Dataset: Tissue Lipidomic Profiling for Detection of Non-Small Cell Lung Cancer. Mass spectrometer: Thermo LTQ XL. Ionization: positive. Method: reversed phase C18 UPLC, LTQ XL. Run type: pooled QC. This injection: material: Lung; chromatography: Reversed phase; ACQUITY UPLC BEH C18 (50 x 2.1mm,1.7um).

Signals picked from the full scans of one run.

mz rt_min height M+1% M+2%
298.2736 0.86 1.0e5 7 -
197.1232 0.86 4.4e4 - -
235.1798 0.86 4.2e4 - -
198.9882 0.86 2.6e4 - -
95.0595 0.86 2.4e4 - -
79.0204 0.86 2.2e4 - -
218.1378 0.86 2.1e4 - -
198.9855 0.86 1.5e4 - -
72.0801 0.86 1.1e4 - -
197.0428 0.86 8.1e3 - -
58.6210 0.86 7.3e3 - -
70.7898 0.86 7.0e3 - -
78.0906 1.35 4.0e4 - -
283.7560 1.35 3.5e4 - -
62.0593 1.35 2.1e4 - -
279.1623 1.35 1.2e4 - -
198.9741 1.35 5.9e3 - -
198.9784 2.33 7.2e3 - -
552.3987 2.37 2.5e4 - -
413.2642 2.37 2.4e4 - -
457.4408 2.37 1.1e4 - -
244.1919 2.37 5.1e3 - -
310.3194 2.37 5.0e3 - -
592.5823 2.37 3.1e3 - -
189.3456 2.37 2.8e3 - -
216.1588 2.37 2.2e3 - -
189.3226 2.37 2.1e3 - -
436.3398 2.41 2.3e4 - -
436.3463 2.41 9.3e3 - -
522.2005 2.41 6.1e3 - -
788.5403 2.41 5.7e3 - -
628.1921 2.41 2.5e3 - -
645.6259 2.45 6.2e4 34 7
593.4396 2.45 1.0e4 65 -
250.9576 2.45 6.3e3 - -
615.4504 2.45 5.4e3 - -
371.3144 2.49 7.6e4 14 -
388.3402 2.49 2.8e4 19 -
456.3655 2.49 1.8e4 - -
353.3507 2.49 1.3e4 - -
